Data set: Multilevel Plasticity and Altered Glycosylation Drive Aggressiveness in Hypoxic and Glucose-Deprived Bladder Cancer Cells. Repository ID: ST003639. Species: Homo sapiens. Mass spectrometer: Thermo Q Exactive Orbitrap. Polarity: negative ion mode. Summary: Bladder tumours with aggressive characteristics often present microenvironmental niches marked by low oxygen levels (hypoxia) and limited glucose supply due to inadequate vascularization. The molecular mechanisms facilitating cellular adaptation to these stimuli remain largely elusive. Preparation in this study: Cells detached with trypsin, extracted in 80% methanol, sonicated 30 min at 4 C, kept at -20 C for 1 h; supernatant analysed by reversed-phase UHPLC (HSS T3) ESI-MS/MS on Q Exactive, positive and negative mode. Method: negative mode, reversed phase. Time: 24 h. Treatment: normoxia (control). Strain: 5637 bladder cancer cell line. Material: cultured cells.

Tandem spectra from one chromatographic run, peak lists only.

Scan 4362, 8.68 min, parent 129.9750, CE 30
61.9871, 100

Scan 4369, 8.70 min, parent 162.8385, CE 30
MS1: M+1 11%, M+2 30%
61.9871, 72
66.0084, 20
70.0309, 4
115.9198, 23
116.9276, 10
118.0150, 19
118.9915, 19
120.9417, 4
134.8940, 6
162.8387, 100

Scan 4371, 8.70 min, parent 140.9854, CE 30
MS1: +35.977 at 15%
77.9464, 9
95.9157, 9
99.9249, 100
125.1126, 8

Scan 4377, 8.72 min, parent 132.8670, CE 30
61.9869, 8
63.9914, 6
68.9945, 100
112.9846, 30
115.9199, 21
132.8671, 64

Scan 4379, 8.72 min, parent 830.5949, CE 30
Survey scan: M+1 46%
78.9580, 5
78.9624, 2
91.0057, 2
116.8696, 2
165.2070, 6
281.2497, 100
282.2534, 5
635.6023, 3
660.8224, 5
770.5665, 5

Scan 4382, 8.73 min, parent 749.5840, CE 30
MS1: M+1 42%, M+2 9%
78.9580, 100
147.1151, 5
165.2019, 7
168.0430, 27
227.2020, 10
244.0450, 5
269.8367, 5
316.6911, 6
341.4132, 7
486.1731, 5
496.9302, 6
660.8484, 7
689.5580, 6

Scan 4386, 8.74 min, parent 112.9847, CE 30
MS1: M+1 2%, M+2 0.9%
68.9946, 100
112.9848, 3

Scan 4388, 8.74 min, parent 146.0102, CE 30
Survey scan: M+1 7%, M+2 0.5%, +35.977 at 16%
61.9871, 100

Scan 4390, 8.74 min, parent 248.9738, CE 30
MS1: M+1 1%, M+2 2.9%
68.9941, 34
73.9623, 27
75.0757, 27
95.0447, 24
112.9845, 43
248.9742, 100

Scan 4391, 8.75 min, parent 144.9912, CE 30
61.9869, 2
71.9352, 2
79.0385, 2
80.9946, 25
83.0491, 6
86.0112, 2
99.0803, 12
101.0599, 6
101.9508, 6
102.9223, 10
111.1297, 3
115.9198, 100
116.9200, 5

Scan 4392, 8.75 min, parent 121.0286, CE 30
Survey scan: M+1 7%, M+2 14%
61.9871, 43
93.0335, 10
99.9310, 5
115.1335, 6
121.0286, 100

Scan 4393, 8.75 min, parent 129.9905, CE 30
61.9871, 100

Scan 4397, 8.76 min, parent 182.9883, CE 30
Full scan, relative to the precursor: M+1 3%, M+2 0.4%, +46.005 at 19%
68.9945, 61
112.9846, 100

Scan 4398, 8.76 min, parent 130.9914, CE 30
61.9871, 100

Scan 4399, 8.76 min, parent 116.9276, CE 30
66.0086, 4
73.0283, 1
90.0086, 1
99.9248, 25
100.9248, 4
116.9277, 100

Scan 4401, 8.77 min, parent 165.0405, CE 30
61.9870, 5
74.9895, 10
91.0210, 3
108.9366, 5
121.0284, 9
136.9317, 41
149.0089, 100
150.0099, 6
165.0399, 11

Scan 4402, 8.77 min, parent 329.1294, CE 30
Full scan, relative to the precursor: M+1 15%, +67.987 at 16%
52.0273, 9
87.0690, 13
118.9656, 12
165.1964, 15
165.2087, 13
166.9658, 13
199.1710, 11
301.1369, 14
329.1302, 100

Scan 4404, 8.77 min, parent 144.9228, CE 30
80.9946, 22
83.0490, 3
99.0802, 5
99.9249, 3
101.0601, 10
101.9023, 3
101.9507, 6
102.9222, 11
115.9198, 100
116.9201, 3
116.9277, 3
118.0148, 3

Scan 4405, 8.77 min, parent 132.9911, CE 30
61.9870, 7
63.9913, 6
68.9945, 100
112.9846, 29
115.9198, 18

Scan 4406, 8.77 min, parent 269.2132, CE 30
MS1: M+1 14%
58.9685, 11
95.0096, 11
165.1508, 16
165.1992, 21
201.8820, 13
209.0693, 13
251.2034, 16
269.2133, 100

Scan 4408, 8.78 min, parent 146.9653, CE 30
61.9871, 100

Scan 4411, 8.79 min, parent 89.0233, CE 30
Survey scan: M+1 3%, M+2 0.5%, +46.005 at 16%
54.5180, 3
58.1129, 3
65.0026, 3
70.8052, 3
82.5016, 3
83.2643, 3
83.4093, 3
89.0234, 100

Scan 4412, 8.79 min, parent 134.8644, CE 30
58.9308, 2
59.0183, 3
65.0133, 6
87.0630, 3
109.0513, 3
134.8646, 100

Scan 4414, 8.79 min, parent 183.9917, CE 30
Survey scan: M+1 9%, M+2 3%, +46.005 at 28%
52.9408, 3
57.9745, 4
61.9871, 23
68.9945, 82
69.9978, 23
85.8980, 4
90.0085, 10
91.1194, 4
112.9846, 100
113.9881, 73
114.9887, 6
165.1995, 7

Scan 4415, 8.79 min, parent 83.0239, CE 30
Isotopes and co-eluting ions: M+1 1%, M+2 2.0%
50.2910, 3
59.1770, 3
80.7289, 3
83.0240, 100

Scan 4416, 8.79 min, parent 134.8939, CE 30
65.0132, 6
92.0241, 4
107.9698, 4
109.0510, 5
127.9340, 4
134.8938, 100

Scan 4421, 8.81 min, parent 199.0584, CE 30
57.9744, 33
61.9872, 100
81.0536, 3
81.0581, 3
94.9306, 3
165.1459, 3
165.1986, 6
187.1050, 3
192.0466, 3

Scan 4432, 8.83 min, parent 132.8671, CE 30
61.9871, 8
63.9914, 7
68.9945, 100
112.9846, 33
115.9199, 17
132.8671, 57

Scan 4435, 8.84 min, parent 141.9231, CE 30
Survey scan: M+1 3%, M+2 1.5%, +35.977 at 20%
63.9343, 3
77.9463, 3
99.9249, 100
100.9249, 5
117.8993, 3

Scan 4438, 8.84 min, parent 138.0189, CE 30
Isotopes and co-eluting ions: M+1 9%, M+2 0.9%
56.4707, 6
63.5314, 6
68.6749, 5
96.9588, 15
102.4863, 7
107.1787, 7
108.0206, 52
138.0188, 100

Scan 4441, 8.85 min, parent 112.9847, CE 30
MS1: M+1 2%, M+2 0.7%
68.9945, 100
112.9847, 3

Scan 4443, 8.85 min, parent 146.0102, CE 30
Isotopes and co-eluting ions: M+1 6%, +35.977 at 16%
61.9871, 100

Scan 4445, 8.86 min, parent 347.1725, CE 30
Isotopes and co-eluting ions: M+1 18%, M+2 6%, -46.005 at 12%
65.0740, 64
165.2017, 100
265.9831, 73
274.2883, 76

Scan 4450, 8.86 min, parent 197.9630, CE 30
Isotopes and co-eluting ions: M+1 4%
61.9872, 100
63.9432, 4
68.9944, 18
95.0048, 5
103.9756, 54
112.9845, 40
165.1415, 6
165.1950, 10
173.0944, 5

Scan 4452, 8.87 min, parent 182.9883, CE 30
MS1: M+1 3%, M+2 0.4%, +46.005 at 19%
68.9945, 56
112.9846, 100

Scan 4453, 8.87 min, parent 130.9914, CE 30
61.9871, 100

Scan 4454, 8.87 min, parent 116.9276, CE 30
59.0124, 1
66.0086, 4
73.0283, 1
90.0087, 2
99.9248, 29
100.9247, 3
116.9276, 100

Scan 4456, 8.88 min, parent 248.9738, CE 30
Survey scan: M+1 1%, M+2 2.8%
86.0065, 21
112.9848, 46
131.9461, 24
165.2038, 36
248.9739, 100

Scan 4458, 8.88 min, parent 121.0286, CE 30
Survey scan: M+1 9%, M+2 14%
55.8436, 5
61.9871, 52
62.6696, 5
93.0337, 6
111.1700, 5
113.5413, 5
121.0286, 100

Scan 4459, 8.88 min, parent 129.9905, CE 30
61.9871, 100
